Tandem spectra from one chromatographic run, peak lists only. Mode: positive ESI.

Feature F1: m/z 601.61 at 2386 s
#MZ;int
221.047;12
318.159;100
319.241;42
336.278;9
337.339;7
341.718;16
357.166;9
363.675;12
385.700;9
472.298;8
480.711;49
481.382;12
548.905;10
570.948;10
582.431;8
583.468;13
584.201;12
592.782;45

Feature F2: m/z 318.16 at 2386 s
#MZ;int
122.102;100
123.123;11
179.144;14

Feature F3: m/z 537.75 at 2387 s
#MZ;int
177.075;5
221.004;8
291.277;12
352.800;8
466.199;8
474.709;100
475.409;11

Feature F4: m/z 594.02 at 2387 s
#MZ;int
221.091;6
341.125;4
355.805;12
377.884;11
385.122;6
399.857;12
450.316;10
458.881;44
540.989;6
562.959;6
576.486;8
584.879;100

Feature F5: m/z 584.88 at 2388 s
#MZ;int
177.018;13
199.133;15
221.116;67
265.111;15
341.110;14
353.053;18
355.801;25
385.294;23
397.177;11
399.651;10
450.213;43
458.716;100
459.440;25
532.162;14
540.924;39
562.419;12
563.020;17
564.406;10

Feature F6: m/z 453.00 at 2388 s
#MZ;int
133.069;57
165.086;100
177.147;36
199.080;80
207.848;38
209.085;83
221.022;78
230.109;23
242.986;75
252.997;24
264.932;48
309.231;24
311.733;56
353.221;22
408.694;31
409.427;21
429.058;35
430.946;51

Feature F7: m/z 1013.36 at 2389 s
#MZ;int
289.194;33
291.200;100
317.166;34
335.290;43
387.096;45
403.450;32
441.192;36
475.117;36
485.029;74
529.289;43
780.332;44
793.555;27
865.985;33
887.252;39
923.310;28
925.464;85
969.492;26
995.219;29

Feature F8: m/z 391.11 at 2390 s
#MZ;int
113.053;7
148.969;100
166.931;24
260.748;10
278.964;36
372.006;10

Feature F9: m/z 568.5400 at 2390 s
#MZ;int
221.003;5
291.169;8
308.807;4
317.360;7
330.805;10
352.859;10
374.679;10
496.697;75
497.353;47
515.756;4
551.440;5
559.786;100

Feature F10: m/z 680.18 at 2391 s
#MZ;int
531.709;21
542.970;16
567.089;16
586.607;45
618.784;27
619.958;22
620.901;22
623.227;32
627.007;37
632.725;20
635.237;35
636.171;45
636.836;25
660.784;19
661.419;96
662.294;40
663.369;100
670.811;18

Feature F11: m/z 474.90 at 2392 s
#MZ;int
133.033;25
165.032;55
177.110;50
191.126;22
199.046;27
209.090;79
210.150;21
221.027;58
243.025;38
252.142;19
253.170;22
265.045;45
268.162;30
309.054;21
385.157;28
429.099;27
431.406;18
452.821;100

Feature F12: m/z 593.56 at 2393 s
#MZ;int
177.016;7
221.100;12
265.043;9
333.680;11
341.167;11
355.668;17
356.329;6
377.820;22
385.106;15
399.884;19
421.755;10
443.654;6
450.313;20
458.888;100
540.753;13
562.968;15
576.444;26
584.865;86

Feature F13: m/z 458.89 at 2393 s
#MZ;int
177.111;6
199.076;8
221.129;19
243.098;10
264.888;16
406.196;7
428.160;7
437.036;8
440.811;7
450.263;100

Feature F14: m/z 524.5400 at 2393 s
#MZ;int
291.167;4
330.811;6
452.688;74
453.347;55
515.828;100

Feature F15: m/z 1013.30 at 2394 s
#MZ;int
291.021;100
309.261;46
335.192;29
353.249;56
363.433;40
441.189;38
557.542;30
575.406;27
617.306;100
686.652;33
705.425;37
715.473;26
749.297;41
819.255;48
835.570;34
849.343;31
969.542;51
995.104;57

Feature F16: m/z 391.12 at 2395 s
#MZ;int
113.008;6
148.945;100
166.992;27
279.141;37
372.056;10

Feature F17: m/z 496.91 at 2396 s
#MZ;int
165.092;47
173.174;15
177.098;36
199.223;53
209.148;21
221.081;65
243.121;51
251.753;69
265.287;42
289.727;100
311.709;12
317.660;18
397.080;12
399.992;15
431.228;13
452.857;28
473.111;14
474.911;31

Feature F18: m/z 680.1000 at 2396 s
#MZ;int
309.099;15
531.118;18
572.863;17
586.071;15
600.254;17
605.482;30
618.375;16
621.481;15
623.275;27
632.719;16
634.721;15
635.599;25
649.527;16
660.508;32
661.349;100
662.331;56
663.245;59
671.389;28

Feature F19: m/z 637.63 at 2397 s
#MZ;int
221.145;18
243.179;13
265.195;10
309.151;8
333.751;14
341.160;11
355.751;24
377.707;23
385.226;14
399.735;24
494.046;10
502.885;100
584.957;24
607.070;14
617.855;11
619.230;16
620.371;20
628.751;13

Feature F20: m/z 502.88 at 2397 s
#MZ;int
177.024;5
199.122;16
221.053;23
242.875;10
265.154;28
267.288;4
273.337;16
287.012;5
295.918;4
344.187;9
353.000;5
392.797;5
428.232;4
458.735;19
472.380;18
480.775;28
485.087;10
494.262;100

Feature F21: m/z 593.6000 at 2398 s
#MZ;int
177.083;7
221.117;18
243.123;6
265.103;9
317.660;9
341.243;11
355.838;23
377.683;24
385.081;14
400.216;6
450.195;22
458.712;74
459.406;27
541.030;20
563.036;15
564.387;7
576.486;20
584.812;100

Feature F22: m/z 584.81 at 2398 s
#MZ;int
177.122;10
199.028;12
221.080;12
243.181;20
265.041;15
341.350;11
347.174;9
353.028;9
355.713;20
385.148;19
397.258;11
428.423;10
450.268;50
458.757;100
531.441;8
540.711;17
562.974;12
564.304;14

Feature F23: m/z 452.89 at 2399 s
#MZ;int
133.075;35
165.015;75
177.089;63
199.023;44
208.874;58
221.056;100
235.066;23
243.034;49
252.152;21
253.049;13
264.963;41
271.161;14
290.326;13
312.197;13
408.683;36
409.300;21
429.055;39
431.222;12

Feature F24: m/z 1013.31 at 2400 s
#MZ;int
291.090;34
299.224;38
335.282;44
352.902;38
397.329;34
441.159;35
610.932;49
675.677;55
679.641;37
705.485;35
731.456;39
733.034;33
786.035;43
835.397;71
887.055;33
906.778;42
925.498;53
969.508;100

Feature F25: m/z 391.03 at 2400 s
#MZ;int
113.037;7
148.960;100
167.012;25
260.288;7
260.991;4
279.071;36
371.984;11

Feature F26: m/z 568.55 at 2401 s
#MZ;int
291.150;9
317.391;7
330.768;9
353.288;5
396.762;4
418.758;5
496.698;81
497.338;45
515.983;7
537.873;4
559.826;100

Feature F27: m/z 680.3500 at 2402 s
#MZ;int
485.321;11
487.075;10
529.085;9
585.074;9
587.286;13
591.392;9
626.173;8
627.033;11
634.314;11
635.251;13
636.467;24
643.587;8
648.521;8
650.411;10
652.755;10
661.196;17
662.259;21
663.362;100

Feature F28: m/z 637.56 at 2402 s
#MZ;int
199.239;10
221.139;20
309.125;8
341.237;11
355.689;21
377.691;20
385.083;20
399.806;17
494.155;16
502.879;100
585.066;24
606.748;14
607.503;10
608.424;8
617.983;15
619.235;13
620.414;21
628.959;17

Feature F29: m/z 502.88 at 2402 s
#MZ;int
177.182;13
198.922;22
221.127;26
230.289;11
234.090;6
239.153;10
243.127;44
252.231;7
264.955;16
296.201;8
353.239;19
395.321;7
441.267;13
450.313;57
458.868;12
472.357;6
494.150;100
494.832;47

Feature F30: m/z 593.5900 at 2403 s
#MZ;int
177.026;8
199.111;8
221.089;17
243.127;6
265.064;6
333.693;11
341.243;9
355.721;28
377.667;22
385.123;11
450.359;19
458.887;100
540.864;16
562.882;17
564.255;8
575.268;6
576.515;28
584.873;96

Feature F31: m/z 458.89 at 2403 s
#MZ;int
177.099;6
199.080;8
221.195;10
243.137;14
265.083;5
309.016;8
353.281;6
428.377;8
440.883;5
450.282;100

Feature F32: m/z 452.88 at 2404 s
#MZ;int
132.950;33
155.063;23
165.079;61
177.081;44
195.200;18
199.155;40
209.051;25
221.094;100
243.023;85
265.052;29
287.020;16
289.699;29
309.235;17
340.956;19
353.218;19
408.968;43
430.432;41
444.099;34

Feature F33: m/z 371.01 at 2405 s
#MZ;int
177.128;4
195.023;19
294.988;5
311.010;19
328.998;100
352.952;9

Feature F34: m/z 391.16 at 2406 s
#MZ;int
112.946;7
148.939;100
166.932;26
260.817;9
278.973;37
372.023;6

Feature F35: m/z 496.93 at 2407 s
#MZ;int
165.149;33
175.068;25
177.031;77
193.213;24
199.135;30
209.155;72
221.028;100
235.137;23
243.175;85
253.099;27
264.954;55
309.163;33
352.960;35
385.453;24
429.244;49
430.205;28
452.916;49
473.124;32

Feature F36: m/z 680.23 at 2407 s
#MZ;int
485.029;21
505.578;19
547.323;20
599.902;21
611.293;28
616.388;21
619.201;52
623.018;26
626.414;23
627.129;48
635.356;42
636.648;25
644.532;36
661.405;100
662.371;88
663.390;97
670.460;25
678.587;21

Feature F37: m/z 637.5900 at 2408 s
#MZ;int
221.074;17
243.034;9
264.956;10
333.803;12
341.176;12
355.788;23
377.669;16
385.098;18
421.722;10
494.327;19
502.887;100
585.059;21
607.154;16
608.392;9
618.038;10
619.141;11
620.290;32
628.858;11

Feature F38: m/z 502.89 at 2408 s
#MZ;int
176.992;19
199.155;16
220.984;21
243.115;11
265.060;25
287.215;7
353.224;7
370.650;6
415.408;6
426.745;5
436.659;5
441.104;4
449.957;14
472.982;5
480.769;17
485.063;6
494.360;100

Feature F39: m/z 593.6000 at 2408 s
#MZ;int
176.973;7
221.091;14
265.131;7
333.744;12
341.148;12
355.723;21
377.820;20
385.117;10
399.814;18
421.820;10
450.105;11
450.810;9
458.840;100
540.714;12
562.920;21
576.179;15
576.886;14
584.851;93

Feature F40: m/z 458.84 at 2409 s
#MZ;int
132.998;5
177.151;7
199.101;5
221.164;16
228.937;5
243.169;11
265.082;10
273.843;13
309.090;5
414.768;7
428.238;8
441.073;5
450.162;100
450.925;12

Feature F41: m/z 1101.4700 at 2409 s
#MZ;int
397.140;40
513.256;82
515.391;35
529.218;70
573.199;47
601.238;49
645.300;57
661.337;37
721.307;51
969.481;39
995.366;37
1039.644;42
1057.169;100
1079.219;57
1080.977;68
1082.589;77
1083.311;47
1086.003;70

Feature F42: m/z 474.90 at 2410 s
#MZ;int
165.072;50
177.126;33
199.101;36
209.145;26
221.015;100
243.146;14
246.233;13
253.314;12
265.018;26
271.161;13
295.710;14
299.154;16
312.290;12
352.994;17
397.055;11
428.786;17
452.694;41
453.319;14

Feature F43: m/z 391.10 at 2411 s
#MZ;int
113.020;7
148.949;100
166.933;26
279.042;38
372.002;9

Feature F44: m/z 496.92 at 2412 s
#MZ;int
165.027;81
177.094;54
199.045;40
209.072;72
210.142;16
221.110;100
243.110;37
252.738;23
265.037;69
296.735;18
312.067;22
317.671;16
332.134;15
355.881;26
408.738;16
429.098;22
453.236;35
474.522;62

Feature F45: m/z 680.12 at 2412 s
#MZ;int
353.099;14
397.254;14
486.780;13
577.222;12
605.398;14
619.415;29
620.691;15
622.574;16
623.347;17
626.540;15
635.322;53
637.114;21
643.590;21
649.459;14
660.314;17
661.289;100
662.519;47
663.416;42

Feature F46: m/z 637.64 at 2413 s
#MZ;int
221.153;19
265.188;12
273.698;23
309.020;10
334.283;9
341.235;9
378.280;10
385.169;19
400.180;9
494.086;22
494.783;8
502.910;100
584.769;15
607.012;28
608.281;11
619.269;13
620.355;16
628.866;10

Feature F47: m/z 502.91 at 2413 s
#MZ;int
177.049;19
199.226;18
221.121;24
242.993;39
250.951;11
265.030;21
265.841;10
283.222;12
286.697;19
309.147;8
353.137;12
397.066;19
397.678;9
436.746;11
458.863;16
480.814;18
494.146;100
494.872;28

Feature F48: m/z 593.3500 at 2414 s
#MZ;int
177.102;10
221.002;18
252.200;7
265.166;10
273.704;22
295.803;18
333.818;15
341.179;15
356.240;6
378.315;9
385.098;16
450.300;27
458.746;100
459.377;29
541.033;20
562.914;14
576.291;19
584.736;58

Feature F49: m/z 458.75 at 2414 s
#MZ;int
133.062;7
177.042;10
199.115;6
221.148;19
243.185;16
251.792;21
265.033;16
308.885;6
406.271;7
428.414;5
436.768;8
441.290;4
450.151;100
450.795;17

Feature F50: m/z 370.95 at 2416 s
#MZ;int
133.035;49
176.972;57
195.072;16
221.117;21
223.028;7
237.196;11
239.134;7
265.168;20
267.036;5
274.181;7
283.169;30
308.943;5
310.903;16
326.686;7
327.297;56
328.868;100
335.104;6
352.843;41

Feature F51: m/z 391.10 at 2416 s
#MZ;int
112.940;8
148.958;100
166.891;28
278.966;40
372.007;10

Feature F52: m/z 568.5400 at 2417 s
#MZ;int
221.120;5
291.277;8
317.282;5
330.684;8
352.655;5
353.258;5
374.661;7
396.878;5
452.967;5
496.787;83
497.420;37
515.913;8
538.013;8
550.978;5
559.822;100

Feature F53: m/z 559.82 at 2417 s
#MZ;int
177.157;7
221.169;9
291.279;11
300.291;4
308.684;5
317.389;6
330.729;18
335.211;5
352.885;6
488.121;6
496.721;100
547.473;4

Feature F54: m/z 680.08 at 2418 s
#MZ;int
486.785;14
501.219;13
503.306;17
560.162;15
567.249;14
600.323;16
620.023;21
623.396;31
626.845;76
634.275;15
635.227;28
636.380;14
642.590;18
649.737;21
660.383;20
661.283;100
662.568;74
663.322;51

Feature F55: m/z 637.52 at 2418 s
#MZ;int
221.092;29
242.932;13
265.087;16
273.697;23
309.167;13
333.752;16
341.128;18
377.659;34
385.049;25
399.798;25
502.722;100
503.332;30
584.945;31
607.023;30
618.023;20
619.294;16
620.390;29
628.931;14

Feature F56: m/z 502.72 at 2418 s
#MZ;int
177.077;27
195.044;11
221.251;22
243.178;9
265.036;7
286.930;20
309.141;11
318.246;7
331.210;18
353.151;14
397.394;12
428.895;10
440.987;12
450.258;33
459.130;12
472.329;14
485.192;9
494.433;100

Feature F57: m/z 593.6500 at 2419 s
#MZ;int
221.125;12
333.769;8
341.215;10
355.744;23
385.090;14
399.137;8
399.830;20
414.899;6
421.673;8
450.123;19
450.828;9
458.894;100
541.014;18
562.711;13
563.348;7
576.140;15
576.811;7
584.784;95

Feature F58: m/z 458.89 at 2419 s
#MZ;int
177.011;9
221.178;11
243.062;19
265.115;14
309.056;8
353.131;8
406.317;16
414.888;13
450.146;100
450.786;13

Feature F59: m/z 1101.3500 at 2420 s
#MZ;int
397.301;31
441.155;100
485.202;50
487.233;37
705.170;34
733.545;42
749.140;47
775.566;36
793.355;45
881.534;43
944.311;37
971.249;31
975.548;46
1013.560;70
1045.612;36
1047.639;65
1057.559;62
1083.104;46

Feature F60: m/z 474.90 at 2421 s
#MZ;int
133.106;25
164.977;39
175.198;15
177.073;37
199.176;50
209.020;46
221.126;66
246.259;15
251.791;65
265.006;31
289.850;100
295.366;25
308.972;21
353.201;26
397.184;12
429.082;11
431.371;22
452.706;49

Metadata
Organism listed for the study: Uncultured marine microbial community
Mass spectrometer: LTQ
Method: positive ionization, LTQ
Setting: water column depth 140 m
Extract: intact polar lipids
Material: marine particulate organic matter
Title: Intact Polar Lipids from Marine Particulate Org Surface
